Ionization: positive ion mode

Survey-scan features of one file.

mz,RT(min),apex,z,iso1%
768.739,3.77,5.4e3,-,-
892.989,3.77,5.2e3,2,83
765.409,3.77,5.1e3,3,119
767.899,3.77,5.0e3,-,-
922.282,3.77,4.9e3,-,-
788.753,3.77,4.9e3,3,155
653.357,3.77,4.5e3,-,-
789.255,3.77,4.3e3,-,-
918.285,3.77,4.1e3,-,-
747.407,3.77,4.1e3,-,-
658.347,3.77,4.0e3,-,-
761.580,3.78,2.6e4,1,53
914.693,3.78,2.3e4,-,-
913.691,3.78,1.8e4,-,-
921.677,3.78,1.3e4,-,-
921.883,3.78,1.2e4,-,-
773.163,3.78,1.1e4,2,59
768.069,3.78,1.1e4,2,91
921.477,3.78,8.2e3,-,-
658.776,3.78,6.4e3,-,-
853.456,3.78,6.3e3,-,-
946.503,3.78,6.2e3,-,-
918.683,3.78,5.8e3,-,-
362.057,3.78,5.8e3,-,-
772.907,3.78,5.6e3,1,44
946.696,3.78,5.6e3,-,-
765.576,3.78,5.6e3,3,80
946.312,3.78,5.2e3,-,-
918.484,3.78,5.1e3,-,-
747.210,3.78,4.5e3,-,-
921.278,3.78,4.2e3,-,-
653.070,3.78,3.9e3,-,-
761.586,3.78,2.6e4,1,54
768.240,3.78,1.4e4,3,73
653.212,3.78,4.7e3,-,-
929.489,3.78,4.5e3,-,-
385.147,3.79,2.5e4,1,15
664.936,3.79,4.9e3,-,-
665.330,3.79,4.5e3,-,-
780.548,3.79,4.1e3,-,-
665.131,3.80,4.6e3,-,-
272.936,3.80,7.4e3,-,-
835.435,3.80,4.7e3,-,-
204.176,3.82,5.2e3,-,-
404.221,3.82,6.1e3,-,-
844.250,3.83,1.5e4,-,-
844.047,3.83,1.5e4,-,-
844.452,3.83,1.3e4,-,-
844.654,3.83,9.4e3,-,-
843.850,3.83,7.1e3,1,63
732.550,3.83,5.0e3,-,-
872.222,3.83,6.0e3,-,-
676.796,3.83,5.7e3,2,79
872.472,3.83,5.3e3,-,-
851.637,3.83,4.9e3,-,-
657.829,3.83,4.1e3,-,-
807.632,3.84,4.7e3,-,-
236.999,3.84,4.6e3,-,-
892.994,3.84,4.6e3,-,-
758.569,3.84,1.1e4,-,-
807.435,3.84,3.9e3,-,-
361.200,3.85,6.9e3,-,-
867.275,3.86,4.5e3,-,-
732.550,3.88,4.6e3,-,-
237.002,3.89,4.4e3,-,-
758.576,3.91,1.0e4,-,-
762.602,3.93,4.1e3,-,-
908.745,3.94,8.6e3,-,-
908.487,3.94,5.4e3,2,165
783.562,3.94,5.0e3,-,-
950.237,3.94,4.3e3,-,-
760.582,3.95,2.2e4,-,-
942.632,3.95,7.3e3,-,-
703.574,3.95,5.3e3,-,-
883.411,3.95,1.4e4,-,-
942.167,3.95,1.3e4,-,-
942.368,3.95,1.3e4,-,-
883.597,3.95,9.5e3,-,-
784.582,3.95,7.8e3,-,-
808.577,3.95,6.1e3,-,-
786.599,3.96,1.1e4,1,50
759.571,3.96,5.4e3,-,-
788.626,3.96,4.7e3,-,-
890.766,3.97,1.2e4,-,-
782.564,3.97,1.1e4,-,-
784.581,3.97,5.6e3,-,-
688.596,3.98,1.2e4,-,-
399.769,3.99,6.6e3,-,-
714.377,4.00,7.2e3,-,-
402.207,4.00,6.2e3,-,-
780.550,4.00,4.0e3,-,-
890.889,4.00,6.7e3,-,-
714.699,4.00,6.6e3,-,-
785.253,4.00,5.5e3,-,-
231.907,4.01,8.8e3,-,-
151.033,4.01,8.0e3,-,-
934.316,4.03,5.5e3,-,-
797.270,4.05,5.9e3,-,-
794.422,4.05,5.6e3,-,-
414.336,4.05,5.4e3,-,-
890.712,4.05,6.4e3,-,-
231.904,4.06,4.6e3,-,-
721.526,4.06,4.6e3,-,-
374.211,4.07,3.1e4,1,26
782.571,4.08,5.8e3,-,-
841.452,4.09,8.2e3,-,-
657.232,4.09,4.2e3,-,-
757.409,4.11,4.6e3,-,-
890.887,4.12,4.4e3,-,-
388.227,4.13,1.6e4,1,25
296.118,4.13,6.6e3,-,-
721.242,4.13,4.7e3,-,-
299.110,4.14,5.7e3,-,-
237.002,4.14,4.5e3,-,-
758.568,4.15,5.4e3,-,-
796.953,4.15,4.0e3,-,-
757.357,4.15,5.8e3,-,-
589.301,4.16,6.4e3,-,-
988.709,4.16,4.5e3,-,-
375.232,4.17,4.7e3,-,-
231.907,4.18,5.2e3,-,-
946.253,4.18,4.6e3,-,-
393.222,4.19,4.1e3,-,-
758.572,4.20,5.3e3,-,-
213.145,4.20,4.2e3,-,-
471.183,4.21,3.3e4,1,18
357.137,4.21,4.3e3,-,-
272.936,4.23,6.2e3,-,-
761.588,4.23,4.4e3,-,-
388.227,4.24,5.6e3,-,-
929.038,4.26,1.5e4,-,-
946.323,4.26,4.2e3,-,-
786.267,4.27,8.6e3,-,-
852.034,4.27,8.3e3,-,-
946.130,4.27,5.3e3,-,-
247.244,4.27,1.7e4,-,-
929.218,4.27,1.6e4,-,-
851.866,4.27,1.5e4,-,-
786.420,4.27,7.5e3,-,-
439.165,4.27,5.8e3,-,-
231.907,4.27,5.3e3,-,-
470.136,4.27,5.1e3,-,-
189.119,4.27,4.6e3,-,-
472.134,4.27,4.3e3,-,-
479.143,4.28,2.7e4,1,17
929.405,4.28,9.0e3,-,-
404.221,4.28,8.8e3,-,-
786.587,4.28,6.1e3,-,-
854.864,4.28,4.0e3,-,-
236.999,4.29,4.9e3,-,-
852.200,4.29,3.9e3,-,-
202.216,4.29,1.0e4,-,-
290.074,4.29,9.1e3,-,-
292.069,4.30,4.2e3,-,-
353.230,4.31,2.4e4,-,-
261.110,4.31,3.2e4,1,14
369.194,4.31,7.3e3,-,-
237.002,4.31,4.9e3,-,-
988.239,4.31,4.4e3,-,-
758.564,4.32,4.8e3,-,-
255.942,4.33,9.4e3,-,-
199.182,4.35,2.3e4,1,11
432.215,4.37,6.4e3,-,-
231.907,4.38,5.9e3,-,-
786.598,4.40,5.6e3,-,-
272.936,4.40,6.8e3,-,-
246.151,4.40,6.2e3,-,-
404.219,4.40,4.0e3,-,-
216.098,4.41,4.7e3,-,-
946.297,4.41,4.0e3,-,-
112.978,4.43,1.2e4,-,-
272.933,4.44,6.9e3,-,-
231.907,4.45,5.9e3,-,-
657.232,4.50,5.8e3,-,-
353.247,4.50,7.9e3,-,-
371.260,4.50,3.9e3,-,-
316.055,4.51,1.3e4,-,-
188.918,4.51,1.0e4,-,-
273.955,4.51,9.0e3,-,-
231.910,4.51,8.7e3,-,-
280.097,4.51,7.4e3,-,-
657.239,4.55,4.2e3,-,-
557.220,4.56,1.4e4,1,26
374.211,4.57,2.5e4,1,29
360.195,4.57,1.4e4,1,25
464.282,4.59,9.9e3,1,28
538.251,4.59,7.2e3,1,26
322.237,4.59,4.7e3,-,-
231.907,4.60,6.0e3,-,-
287.173,4.60,5.9e3,-,-
367.135,4.62,5.2e3,-,-
141.958,4.62,4.4e3,-,-
404.221,4.63,8.1e3,1,31
231.910,4.63,6.0e3,-,-
250.177,4.64,6.5e3,-,-
272.933,4.65,7.4e3,-,-
90.526,4.65,4.1e3,-,-
279.092,4.67,1.3e4,-,-
301.076,4.67,4.3e3,-,-
418.261,4.67,4.4e3,-,-
126.990,4.67,4.3e3,-,-
271.188,4.70,1.0e4,-,-
461.323,4.70,7.1e3,1,27
231.907,4.71,6.7e3,-,-
247.176,4.71,5.0e3,-,-
404.220,4.72,1.3e4,1,29
247.179,4.72,4.9e3,-,-
782.562,4.72,4.6e3,-,-
292.153,4.73,1.7e4,1,18
583.251,4.73,5.4e3,1,37
418.260,4.75,5.1e3,-,-
165.046,4.75,7.0e3,-,-
236.999,4.75,5.9e3,-,-
215.092,4.76,4.9e3,-,-
177.950,4.76,4.1e3,-,-
156.041,4.76,9.3e3,-,-
418.238,4.78,6.8e3,-,-
359.290,4.78,4.9e3,-,-
255.945,4.78,1.1e4,-,-
272.933,4.79,7.3e3,-,-
577.334,4.80,1.7e4,1,31
130.967,4.81,2.6e4,-,-
357.277,4.81,1.5e4,1,24
552.230,4.81,1.1e4,-,-
90.507,4.82,4.4e3,-,-
373.273,4.83,3.0e4,-,-
353.157,4.83,1.3e4,-,-
244.638,4.83,1.1e4,2,35
224.124,4.83,9.8e3,2,31
447.241,4.83,6.0e3,-,-
431.276,4.83,5.9e3,1,28
233.130,4.83,5.5e3,-,-
493.246,4.83,5.2e3,-,-
235.633,4.83,4.4e3,-,-
418.261,4.84,6.5e3,-,-
82.014,4.84,6.1e3,-,-
404.223,4.85,1.8e4,1,29
475.243,4.86,1.2e4,1,25
208.943,4.86,6.2e3,-,-
475.238,4.86,1.2e4,1,25
365.277,4.86,5.6e3,-,-
142.976,4.87,3.4e4,-,-
299.183,4.90,3.0e4,1,13
255.942,4.90,1.2e4,-,-
158.961,4.90,1.1e4,-,-
126.990,4.91,5.1e3,-,-
357.277,4.92,1.9e4,1,25
595.345,4.93,4.0e3,-,-
593.333,4.96,3.3e4,1,33
316.143,4.96,8.3e3,2,44
344.219,4.96,6.0e3,-,-
631.279,4.96,5.6e3,1,35
615.310,4.96,5.4e3,1,36
180.101,4.96,4.1e3,-,-
583.260,4.97,4.9e3,-,-
614.180,4.98,4.6e3,1,34
288.291,4.98,1.0e4,-,-
385.305,4.98,5.1e3,-,-
761.586,4.99,4.2e3,-,-
218.151,4.99,4.8e3,-,-
188.920,5.01,1.2e4,-,-
316.054,5.01,1.2e4,-,-
318.877,5.01,1.1e4,-,-
231.908,5.01,8.5e3,-,-
151.035,5.01,7.7e3,-,-
280.096,5.01,7.5e3,-,-
273.955,5.01,6.3e3,-,-
100.111,5.01,4.6e3,-,-
255.945,5.02,1.4e4,-,-
184.002,5.02,1.3e4,-,-
414.299,5.02,8.7e3,1,29
272.936,5.02,8.6e3,-,-
254.246,5.03,5.8e3,-,-
272.257,5.03,7.3e3,-,-
237.002,5.06,4.7e3,-,-
290.945,5.08,4.1e3,-,-
126.990,5.08,4.8e3,-,-
272.933,5.09,8.3e3,-,-
218.151,5.09,5.0e3,-,-
443.232,5.09,4.0e3,-,-
535.205,5.11,2.4e4,1,21
318.105,5.11,1.3e4,1,16
231.904,5.11,5.5e3,-,-
357.279,5.13,2.1e4,-,-
254.249,5.14,1.4e4,1,16
214.252,5.16,1.9e4,-,-
350.985,5.16,6.1e3,-,-
348.990,5.16,6.4e3,-,-
235.633,5.18,5.9e3,-,-
355.264,5.18,5.7e3,1,29
327.177,5.18,7.2e3,-,-
538.353,5.18,4.1e3,1,29
419.239,5.19,7.6e3,1,25
256.299,5.19,6.4e3,-,-
761.592,5.20,4.3e3,-,-
288.291,5.20,4.2e3,-,-
230.246,5.22,3.0e4,1,14
356.201,5.22,6.4e3,1,31
272.933,5.24,7.9e3,-,-
355.262,5.25,5.5e3,-,-
627.534,5.26,4.2e3,1,53
238.216,5.27,6.0e3,1,19
236.999,5.28,4.8e3,-,-
839.263,5.28,5.0e3,-,-
839.860,5.28,4.3e3,-,-
359.569,5.29,2.4e4,-,-
279.092,5.29,9.9e3,-,-
839.462,5.29,6.0e3,-,-
839.665,5.29,4.5e3,-,-
272.936,5.29,8.2e3,-,-
282.903,5.31,3.9e3,-,-
280.263,5.32,2.2e4,1,18
126.991,5.33,4.7e3,-,-
324.234,5.34,1.3e4,-,-
168.024,5.36,4.1e3,-,-
603.533,5.38,3.9e3,-,-
239.966,5.38,8.5e3,-,-
272.933,5.39,8.0e3,-,-
177.949,5.40,4.6e3,-,-
453.167,5.41,8.0e3,1,22
437.193,5.41,2.7e4,1,25
415.212,5.41,8.4e3,1,23
268.261,5.43,5.3e3,-,-
429.368,5.44,2.3e4,-,-
346.198,5.44,1.8e4,1,19
159.076,5.45,1.6e4,-,-
325.139,5.45,1.5e4,1,16
307.128,5.45,1.3e4,-,-
482.323,5.45,1.1e4,1,26
459.633,5.45,8.7e3,-,-
521.218,5.45,8.4e3,1,33
230.122,5.45,8.1e3,-,-
538.209,5.45,4.3e3,-,-
761.586,5.45,4.3e3,-,-
168.025,5.47,4.1e3,-,-
288.200,5.47,4.9e3,-,-
229.140,5.48,4.2e3,-,-
337.235,5.49,5.4e3,-,-
253.633,5.50,8.8e3,-,-
293.207,5.50,5.6e3,-,-
490.292,5.50,5.2e3,-,-
237.002,5.50,4.3e3,-,-
104.107,5.50,6.7e3,-,-
457.230,5.51,8.3e3,-,-
88.952,5.51,2.2e4,-,-
188.920,5.51,1.4e4,-,-
316.054,5.51,1.1e4,-,-
318.879,5.51,1.1e4,-,-
101.948,5.51,7.1e3,-,-
167.013,5.52,1.7e4,-,-
539.210,5.52,1.3e4,1,23
225.911,5.52,4.2e3,-,-
318.300,5.53,2.3e4,1,18
258.278,5.53,5.0e3,-,-
531.267,5.54,1.1e4,1,29
272.200,5.54,1.9e4,1,19
256.171,5.54,5.3e3,-,-
236.999,5.55,4.7e3,-,-
147.035,5.55,4.0e3,-,-
459.378,5.56,6.8e3,1,27
73.532,5.57,4.8e3,-,-
231.907,5.57,5.9e3,-,-
282.903,5.57,4.1e3,-,-
272.936,5.58,8.2e3,-,-
492.306,5.58,5.9e3,-,-
176.555,5.58,4.0e3,-,-
218.151,5.59,4.2e3,-,-
455.383,5.59,9.2e3,1,25
426.262,5.60,2.1e4,1,20
237.002,5.60,4.6e3,-,-
627.533,5.61,4.4e3,1,46
382.317,5.61,1.6e4,1,25
175.133,5.61,6.9e3,-,-
254.641,5.62,5.6e3,-,-
552.261,5.62,3.1e4,1,23
262.637,5.62,2.0e4,-,-
295.608,5.62,1.6e4,2,28
569.249,5.62,9.9e3,1,24
487.284,5.62,6.8e3,2,59
536.282,5.62,4.0e3,1,42
279.096,5.63,9.2e3,-,-
287.621,5.63,6.7e3,2,37
506.259,5.63,5.7e3,1,26
449.777,5.63,1.2e4,1,16
228.140,5.63,5.8e3,-,-
575.262,5.63,4.1e3,-,-
472.272,5.64,2.2e4,1,21
339.268,5.64,1.6e4,1,22
431.245,5.64,1.4e4,1,22
245.647,5.64,1.2e4,2,29
415.280,5.64,5.6e3,-,-
248.149,5.64,4.8e3,-,-
412.275,5.64,4.6e3,-,-
263.201,5.64,3.3e4,1,15
477.252,5.64,1.3e4,1,30
257.154,5.64,6.3e3,-,-
218.632,5.64,4.2e3,-,-
412.776,5.64,4.0e3,-,-
311.258,5.65,5.3e3,-,-
452.276,5.66,7.2e3,1,25
